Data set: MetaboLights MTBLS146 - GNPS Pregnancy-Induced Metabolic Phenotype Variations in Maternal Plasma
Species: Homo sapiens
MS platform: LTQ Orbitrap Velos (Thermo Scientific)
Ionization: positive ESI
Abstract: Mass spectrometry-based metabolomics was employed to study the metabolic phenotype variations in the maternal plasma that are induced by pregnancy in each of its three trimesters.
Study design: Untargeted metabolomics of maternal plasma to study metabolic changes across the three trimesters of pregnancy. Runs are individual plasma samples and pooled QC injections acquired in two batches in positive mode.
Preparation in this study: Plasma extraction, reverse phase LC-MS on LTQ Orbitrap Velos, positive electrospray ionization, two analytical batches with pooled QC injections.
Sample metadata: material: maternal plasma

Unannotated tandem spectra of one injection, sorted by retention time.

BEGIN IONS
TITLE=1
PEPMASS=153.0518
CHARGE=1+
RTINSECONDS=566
93.083 12
107.137 14
111.099 13
121.070 100
123.075 4
125.097 41
135.053 72
136.118 4
139.027 6
END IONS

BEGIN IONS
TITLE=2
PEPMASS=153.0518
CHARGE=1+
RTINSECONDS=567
93.103 10
107.139 15
109.093 9
111.107 17
121.056 100
123.096 3
125.046 41
135.072 72
139.132 8
END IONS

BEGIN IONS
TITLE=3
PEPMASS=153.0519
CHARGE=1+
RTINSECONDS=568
93.061 13
95.048 6
111.099 17
121.048 100
123.102 4
125.095 42
135.066 74
136.010 4
139.042 9
END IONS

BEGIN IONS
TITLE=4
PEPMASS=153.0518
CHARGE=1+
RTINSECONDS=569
93.114 9
95.105 5
97.133 3
107.125 12
121.080 100
125.115 33
135.102 74
136.063 4
139.104 6
END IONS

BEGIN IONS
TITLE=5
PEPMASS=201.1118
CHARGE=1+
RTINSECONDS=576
101.111 4
111.088 26
129.080 83
147.104 7
155.021 4
157.066 4
169.024 8
171.105 3
173.059 4
183.081 100
END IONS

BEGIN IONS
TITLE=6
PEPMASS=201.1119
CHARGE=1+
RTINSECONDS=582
101.134 5
111.102 29
129.061 88
147.108 6
155.083 5
157.049 3
169.051 7
171.102 4
173.098 3
183.103 100
184.111 3
END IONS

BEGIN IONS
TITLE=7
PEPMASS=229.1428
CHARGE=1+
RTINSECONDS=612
129.103 38
141.137 4
147.084 43
187.181 5
193.130 12
197.159 8
201.124 3
202.215 4
211.141 100
END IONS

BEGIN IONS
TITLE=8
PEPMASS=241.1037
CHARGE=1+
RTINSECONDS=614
131.134 22
157.066 8
179.153 14
180.128 41
181.169 30
194.187 19
195.159 27
197.163 19
198.043 8
205.231 14
208.048 11
209.169 73
212.083 11
213.119 36
222.072 28
223.151 100
225.146 10
226.276 12
END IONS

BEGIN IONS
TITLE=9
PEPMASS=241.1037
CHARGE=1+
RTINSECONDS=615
132.121 5
179.049 36
180.078 100
181.066 44
193.049 17
194.103 61
195.077 29
197.009 20
209.089 17
213.045 7
221.112 6
222.089 87
223.073 58
END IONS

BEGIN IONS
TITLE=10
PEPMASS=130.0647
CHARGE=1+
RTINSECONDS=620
72.097 4
74.095 100
85.071 10
86.004 23
86.988 49
97.119 5
101.074 7
103.055 21
112.085 35
113.143 10
END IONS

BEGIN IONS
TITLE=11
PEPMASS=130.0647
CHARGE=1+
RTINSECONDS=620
74.037 67
84.041 100
85.024 16
86.056 11
86.979 30
98.073 13
99.110 5
100.063 5
103.128 11
111.039 3
112.112 15
113.082 15
END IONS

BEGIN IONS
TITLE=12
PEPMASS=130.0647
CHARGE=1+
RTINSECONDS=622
84.087 100
86.048 12
87.037 30
98.069 11
112.085 18
113.136 18
121.162 4
END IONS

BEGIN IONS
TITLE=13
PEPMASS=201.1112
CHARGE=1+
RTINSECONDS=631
101.130 3
111.098 27
129.053 85
147.087 8
159.202 3
169.196 7
173.128 5
183.135 100
END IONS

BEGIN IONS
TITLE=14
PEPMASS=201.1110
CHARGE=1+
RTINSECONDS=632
101.071 4
111.075 31
129.059 87
145.178 3
147.144 6
155.147 3
165.127 3
169.106 5
173.120 8
183.121 100
END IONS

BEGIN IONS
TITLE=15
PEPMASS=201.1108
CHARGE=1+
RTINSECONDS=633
101.093 4
111.069 29
129.045 90
147.089 6
157.122 4
159.172 5
165.067 4
169.031 7
170.821 3
173.150 9
183.077 100
END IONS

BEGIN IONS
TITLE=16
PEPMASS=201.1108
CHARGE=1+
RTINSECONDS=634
101.101 4
111.061 26
129.040 87
145.104 4
146.965 6
155.066 3
159.091 6
169.202 6
173.089 6
183.097 100
END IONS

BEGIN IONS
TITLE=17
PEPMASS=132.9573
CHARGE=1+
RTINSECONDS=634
87.063 9
88.090 7
89.007 70
101.028 55
105.118 100
END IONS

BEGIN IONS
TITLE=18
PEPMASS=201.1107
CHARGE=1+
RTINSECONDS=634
101.037 4
111.061 24
129.090 77
145.095 4
147.108 8
157.119 3
159.204 4
169.145 5
173.164 8
183.117 100
END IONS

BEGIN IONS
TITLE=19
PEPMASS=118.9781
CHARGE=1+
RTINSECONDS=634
87.028 10
88.972 100
90.030 3
91.072 16
END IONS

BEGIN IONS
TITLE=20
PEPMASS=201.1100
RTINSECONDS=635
101.015 3
111.073 21
129.087 86
145.176 3
147.076 7
159.144 5
169.097 8
173.157 8
183.100 100
184.149 5
END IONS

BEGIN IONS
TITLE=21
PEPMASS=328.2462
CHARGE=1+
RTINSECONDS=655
149.166 12
167.163 15
269.258 100
END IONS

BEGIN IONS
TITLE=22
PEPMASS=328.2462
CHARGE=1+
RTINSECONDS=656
149.154 12
167.171 16
269.251 100
END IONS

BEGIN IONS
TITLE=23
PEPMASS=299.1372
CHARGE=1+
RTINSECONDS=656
198.116 6
211.136 4
212.169 6
225.164 5
226.149 10
238.197 8
239.189 15
240.190 19
253.210 6
254.223 18
255.255 14
256.218 7
257.216 14
271.241 100
272.218 9
281.253 11
282.204 18
284.217 29
END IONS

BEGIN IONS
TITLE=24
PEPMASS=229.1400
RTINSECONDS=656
111.115 8
129.040 29
146.984 41
169.094 9
173.171 6
183.105 3
187.090 8
193.104 12
197.110 13
201.094 9
211.080 100
212.113 4
END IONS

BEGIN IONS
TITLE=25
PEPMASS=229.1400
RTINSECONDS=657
111.109 5
129.057 39
145.111 4
147.036 38
169.186 11
183.208 5
187.076 8
193.098 11
194.228 4
197.213 7
201.166 5
211.144 100
212.219 4
END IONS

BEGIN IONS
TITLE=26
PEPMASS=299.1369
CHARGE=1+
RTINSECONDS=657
198.095 5
212.142 7
225.171 7
226.148 14
227.163 5
238.181 7
239.188 18
240.190 20
253.197 6
254.210 15
255.221 19
256.215 7
257.222 18
271.216 100
272.184 9
281.215 11
282.184 16
284.203 29
END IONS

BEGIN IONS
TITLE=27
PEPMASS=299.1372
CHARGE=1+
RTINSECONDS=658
198.078 6
212.132 8
225.131 8
226.164 15
227.139 6
238.177 7
239.177 20
240.165 23
253.202 7
254.195 15
255.198 22
256.161 9
257.182 21
271.185 100
272.196 12
281.238 13
282.191 18
284.183 27
END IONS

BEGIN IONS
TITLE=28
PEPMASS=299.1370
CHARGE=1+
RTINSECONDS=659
198.157 8
212.192 11
225.180 11
226.186 21
227.209 9
239.189 23
240.209 28
253.217 8
254.214 14
255.243 25
256.231 9
257.230 25
269.242 7
271.270 100
272.213 11
281.274 19
282.242 17
284.235 28
END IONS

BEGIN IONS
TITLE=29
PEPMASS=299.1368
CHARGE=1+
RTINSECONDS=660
211.133 8
212.117 13
225.141 11
226.164 24
227.158 9
239.175 28
240.166 29
253.169 10
254.191 13
255.199 31
256.208 10
257.185 24
269.203 7
271.188 100
272.170 13
281.245 27
282.215 19
284.169 26
END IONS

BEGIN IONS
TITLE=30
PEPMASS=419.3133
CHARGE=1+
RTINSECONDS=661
127.168 43
149.064 19
167.063 3
266.200 4
275.150 100
293.221 46
383.393 3
387.237 9
391.326 10
400.471 3
401.328 22
402.327 4
END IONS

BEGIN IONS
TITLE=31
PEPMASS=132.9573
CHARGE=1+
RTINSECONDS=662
86.994 6
88.996 51
101.010 32
105.082 100
END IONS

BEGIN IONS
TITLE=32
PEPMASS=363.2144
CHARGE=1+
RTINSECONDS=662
121.124 10
223.201 5
225.202 5
241.248 7
249.257 8
251.242 8
267.275 28
269.283 14
279.266 8
281.271 16
291.282 17
297.308 23
299.333 7
309.320 64
315.300 7
327.329 100
345.342 55
363.219 8
END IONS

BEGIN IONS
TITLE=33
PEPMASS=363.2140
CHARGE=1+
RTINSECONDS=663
121.124 11
223.219 6
241.208 8
249.226 8
251.221 8
267.279 29
269.271 13
279.262 7
281.291 17
285.274 5
291.289 18
297.327 24
299.350 7
309.288 64
315.306 6
327.313 100
345.331 57
363.215 6
END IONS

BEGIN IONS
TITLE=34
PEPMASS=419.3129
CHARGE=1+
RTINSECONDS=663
127.130 46
149.007 17
166.990 3
208.159 5
266.261 4
275.128 100
293.241 42
318.296 6
322.265 3
373.267 4
374.284 5
375.392 4
376.378 4
383.413 6
387.293 9
391.289 17
401.362 37
402.316 12
END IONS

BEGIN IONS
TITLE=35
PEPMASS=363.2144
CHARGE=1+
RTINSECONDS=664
121.125 12
223.195 6
225.225 5
241.228 8
249.226 8
251.257 8
267.277 27
269.300 15
279.297 8
281.272 16
285.254 5
291.304 16
297.286 22
299.252 6
309.302 62
315.290 7
327.334 100
345.288 54
END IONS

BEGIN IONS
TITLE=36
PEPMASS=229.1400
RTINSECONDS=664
129.065 36
144.134 5
147.087 47
169.149 4
183.125 5
187.177 9
193.156 11
194.201 5
197.105 10
201.106 6
211.143 100
212.181 7
214.229 5
END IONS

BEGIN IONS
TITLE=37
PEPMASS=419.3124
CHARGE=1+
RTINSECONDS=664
127.140 40
149.009 22
167.146 3
208.129 4
275.172 100
293.234 32
306.281 3
318.372 4
336.315 3
362.351 4
373.356 4
374.355 4
375.315 6
387.244 5
391.313 12
400.437 5
401.376 30
402.231 10
END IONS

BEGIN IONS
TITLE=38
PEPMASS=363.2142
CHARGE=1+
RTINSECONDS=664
121.126 11
223.171 5
225.199 5
241.194 8
249.233 9
251.232 9
263.216 6
267.259 30
269.265 16
279.250 8
281.242 15
291.285 19
297.242 23
299.256 7
309.267 61
315.258 7
327.292 100
345.283 56
END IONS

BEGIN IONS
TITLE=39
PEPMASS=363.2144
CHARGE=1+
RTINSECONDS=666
121.106 10
223.209 6
239.224 6
241.270 8
249.249 8
251.243 7
267.268 31
269.280 15
279.275 7
281.284 16
291.281 19
297.320 24
299.313 6
309.298 59
315.327 7
327.293 100
327.940 5
345.337 56
END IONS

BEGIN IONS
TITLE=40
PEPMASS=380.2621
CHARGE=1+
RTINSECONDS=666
121.051 3
139.031 9
153.062 5
167.070 29
181.078 10
209.118 20
210.072 100
279.226 26
280.228 36
END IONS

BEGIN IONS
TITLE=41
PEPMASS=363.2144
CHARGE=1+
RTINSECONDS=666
121.104 11
223.178 6
241.221 8
249.244 9
251.235 8
263.265 5
267.255 26
269.274 14
279.262 8
281.262 16
285.288 5
291.278 15
297.285 21
299.275 5
309.279 61
315.304 7
327.285 100
345.293 59
END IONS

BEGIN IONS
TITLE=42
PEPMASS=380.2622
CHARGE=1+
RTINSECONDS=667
139.020 7
153.019 4
167.046 18
181.051 10
209.127 21
210.097 100
279.230 15
280.205 20
END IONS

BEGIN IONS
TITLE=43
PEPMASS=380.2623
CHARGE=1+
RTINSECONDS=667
139.041 6
153.034 5
167.029 14
181.075 10
209.137 23
210.081 100
279.252 10
280.237 16
END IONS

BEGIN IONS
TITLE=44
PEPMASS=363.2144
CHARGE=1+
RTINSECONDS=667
121.079 10
223.144 6
241.194 7
249.180 7
251.236 8
263.246 5
267.264 28
269.235 15
279.210 7
281.229 14
285.249 6
291.261 19
297.248 20
299.265 6
309.286 60
315.306 8
327.296 100
345.318 56
END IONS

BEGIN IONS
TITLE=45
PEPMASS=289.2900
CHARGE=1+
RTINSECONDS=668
107.090 100
227.280 5
257.218 5
END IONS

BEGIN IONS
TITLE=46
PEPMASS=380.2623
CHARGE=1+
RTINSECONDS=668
138.967 6
153.020 6
167.019 12
181.028 10
209.090 22
210.044 100
279.172 7
280.179 10
END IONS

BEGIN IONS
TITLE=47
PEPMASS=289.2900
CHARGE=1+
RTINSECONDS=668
106.135 100
107.098 7
END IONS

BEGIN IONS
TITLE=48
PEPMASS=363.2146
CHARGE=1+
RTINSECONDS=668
121.127 12
223.183 6
241.233 8
249.245 8
251.209 8
263.258 6
267.292 29
269.306 14
273.279 5
279.289 10
281.254 17
291.301 16
297.295 21
299.291 6
309.282 62
315.367 7
327.328 100
345.285 61
END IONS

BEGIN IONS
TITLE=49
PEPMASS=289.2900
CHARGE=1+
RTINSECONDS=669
89.120 28
107.148 100
END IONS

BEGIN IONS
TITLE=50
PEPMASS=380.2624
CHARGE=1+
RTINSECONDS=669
139.016 5
153.017 5
167.020 9
181.033 10
209.128 21
210.058 100
279.191 4
280.206 7
END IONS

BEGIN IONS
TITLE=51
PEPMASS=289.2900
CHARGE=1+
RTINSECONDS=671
102.124 13
106.124 100
107.109 5
244.309 10
271.328 16
END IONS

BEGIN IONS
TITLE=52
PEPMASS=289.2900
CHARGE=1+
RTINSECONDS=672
106.139 100
107.142 6
END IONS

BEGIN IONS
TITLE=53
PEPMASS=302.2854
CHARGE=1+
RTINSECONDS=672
103.120 4
104.113 15
131.133 6
132.133 42
141.157 4
150.108 4
155.141 5
158.173 3
173.158 12
183.146 21
201.185 100
202.146 34
207.181 4
219.129 3
220.206 4
228.261 8
246.305 17
285.257 78
END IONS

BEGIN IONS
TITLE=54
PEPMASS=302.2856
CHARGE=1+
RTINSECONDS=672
104.126 13
131.128 5
132.128 39
141.171 4
150.137 4
155.144 5
173.177 13
183.194 21
201.173 100
202.176 36
207.209 5
219.151 3
220.266 4
228.283 8
246.301 17
285.252 88
END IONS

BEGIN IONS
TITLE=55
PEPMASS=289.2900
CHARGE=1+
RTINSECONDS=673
89.098 40
107.114 100
134.161 3
173.032 4
189.132 4
200.192 3
215.254 8
225.152 4
233.288 4
243.230 3
257.259 8
274.079 4
END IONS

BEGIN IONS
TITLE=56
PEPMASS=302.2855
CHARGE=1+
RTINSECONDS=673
103.094 4
104.082 14
115.124 4
131.128 5
132.124 40
141.162 4
150.191 3
155.146 5
158.195 3
173.149 13
183.163 23
201.156 100
202.136 39
207.179 4
219.121 3
220.194 4
246.275 18
285.255 61
END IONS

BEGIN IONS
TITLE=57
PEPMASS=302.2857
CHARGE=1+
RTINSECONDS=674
103.102 7
104.107 19
131.120 12
132.103 58
150.103 6
155.122 4
158.150 8
173.166 11
176.178 5
183.147 21
201.162 100
202.144 41
219.188 4
220.202 4
228.231 8
246.283 18
285.265 39
END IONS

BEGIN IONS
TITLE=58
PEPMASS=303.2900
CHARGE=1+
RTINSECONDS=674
104.141 32
131.160 23
132.129 88
133.101 7
141.143 5
150.108 7
155.155 6
158.166 13
173.158 14
176.166 10
183.164 24
184.183 5
201.144 100
202.120 55
203.114 5
220.176 5
228.233 9
246.242 18
END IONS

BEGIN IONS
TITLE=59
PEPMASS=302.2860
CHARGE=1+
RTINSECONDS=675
90.105 4
104.114 24
131.143 19
132.124 74
141.142 5
155.147 5
159.203 3
173.152 14
176.170 8
183.183 22
201.161 100
202.170 45
219.203 4
220.217 4
246.288 19
285.296 31
END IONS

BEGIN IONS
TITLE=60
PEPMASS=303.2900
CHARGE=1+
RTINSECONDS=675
105.140 3
132.144 100
133.092 10
141.144 3
150.137 9
155.166 4
158.170 15
159.132 5
173.140 10
176.173 12
183.153 18
184.164 6
201.158 78
202.165 49
203.132 6
220.183 5
228.250 7
246.302 13
END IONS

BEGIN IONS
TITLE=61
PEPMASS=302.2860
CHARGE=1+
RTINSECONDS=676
90.047 4
103.085 12
104.074 32
131.086 25
132.076 94
141.111 4
150.092 8
155.094 5
158.154 14
173.116 12
176.137 10
183.131 21
201.130 100
202.146 47
220.174 5
228.216 9
246.263 15
285.167 23
END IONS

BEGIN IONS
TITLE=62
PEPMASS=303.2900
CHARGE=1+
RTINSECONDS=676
90.125 4
116.141 3
131.148 27
132.136 100
133.109 8
150.119 8
155.123 4
158.193 16
159.148 5
173.139 9
176.165 12
183.155 17
184.148 4
201.158 68
202.132 42
203.144 4
228.232 7
246.259 12
END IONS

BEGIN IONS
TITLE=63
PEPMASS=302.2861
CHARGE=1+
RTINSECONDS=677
103.137 17
104.103 36
131.140 25
132.114 100
141.133 4
150.132 9
155.096 4
158.184 16
170.209 4
173.155 12
176.147 13
183.182 21
201.173 94
202.179 43
220.232 5
228.243 9
246.304 14
285.279 14
END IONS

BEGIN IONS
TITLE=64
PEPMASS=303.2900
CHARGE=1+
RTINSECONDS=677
105.143 3
131.143 28
132.133 100
133.121 11
150.111 9
158.184 17
159.165 4
173.167 8
176.184 11
183.185 12
184.203 5
201.160 58
202.164 38
203.144 6
228.237 5
246.276 9
END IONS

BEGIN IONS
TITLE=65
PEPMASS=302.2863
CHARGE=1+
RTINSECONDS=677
90.075 3
103.113 15
104.078 35
131.104 25
132.108 100
141.082 4
150.072 9
155.123 4
158.126 18
173.151 10
176.127 12
183.150 18
201.120 83
202.173 35
220.220 4
228.252 8
246.260 15
285.258 7
END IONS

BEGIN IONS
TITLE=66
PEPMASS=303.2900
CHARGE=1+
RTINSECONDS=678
104.130 35
105.137 3
131.148 27
132.135 100
133.095 10
150.127 7
158.175 16
159.185 5
173.174 6
176.190 13
183.164 11
184.181 4
201.183 47
202.161 33
203.146 4
228.257 4
246.273 8
END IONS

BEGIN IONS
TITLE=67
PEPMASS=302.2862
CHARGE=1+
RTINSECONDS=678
90.128 4
103.120 14
104.128 34
131.142 27
132.165 100
150.159 9
155.175 4
158.183 16
173.161 11
176.206 13
183.195 15
201.200 70
202.216 35
228.284 7
285.352 4
END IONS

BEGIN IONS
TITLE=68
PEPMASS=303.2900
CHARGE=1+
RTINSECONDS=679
131.168 26
132.132 100
133.123 11
150.130 8
158.194 17
173.193 6
176.178 13
183.199 11
184.172 4
201.168 48
202.174 30
203.180 4
228.264 5
246.284 8
END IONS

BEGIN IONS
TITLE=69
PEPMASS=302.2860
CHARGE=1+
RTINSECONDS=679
90.064 3
103.091 14
104.128 32
131.115 26
132.102 100
150.105 8
158.159 17
173.134 8
176.170 11
183.139 13
201.187 69
202.154 33
220.203 4
246.289 11
258.262 3
285.277 3
END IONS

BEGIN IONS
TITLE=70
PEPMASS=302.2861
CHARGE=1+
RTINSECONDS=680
103.080 14
104.079 35
131.106 27
132.084 100
150.087 7
155.159 5
158.158 20
170.201 4
173.150 9
176.166 12
183.135 19
201.159 75
202.153 39
214.188 4
219.217 3
228.246 6
246.277 15
284.350 10
END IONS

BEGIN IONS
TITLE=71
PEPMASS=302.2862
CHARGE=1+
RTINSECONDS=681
103.097 13
104.097 36
131.094 23
132.094 100
150.089 9
155.196 5
158.131 14
173.143 10
176.162 10
183.154 20
201.144 91
202.123 45
214.214 9
220.237 5
246.262 16
258.209 4
284.318 11
285.197 5
END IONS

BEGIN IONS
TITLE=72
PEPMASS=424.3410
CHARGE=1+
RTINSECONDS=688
133.121 19
147.110 28
157.030 18
161.140 31
163.116 20
165.124 25
175.139 36
179.122 26
189.117 36
193.127 17
245.268 100
255.176 19
263.282 66
269.167 20
283.239 23
295.250 18
309.280 18
365.320 24
END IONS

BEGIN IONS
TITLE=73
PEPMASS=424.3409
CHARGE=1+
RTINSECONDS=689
133.092 21
147.129 25
149.170 18
157.084 20
161.146 30
163.204 18
165.139 27
175.171 38
179.151 30
189.170 37
245.290 100
255.224 21
263.310 65
269.252 20
281.255 20
283.351 25
309.303 18
365.350 31
END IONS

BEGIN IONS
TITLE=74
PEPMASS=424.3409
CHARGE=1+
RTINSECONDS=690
133.135 18
147.169 29
157.039 18
161.151 28
163.183 18
165.168 29
175.147 35
179.171 22
189.184 33
193.185 20
245.291 100
255.233 23
263.319 74
269.165 22
281.318 19
283.267 18
295.292 19
365.380 31
END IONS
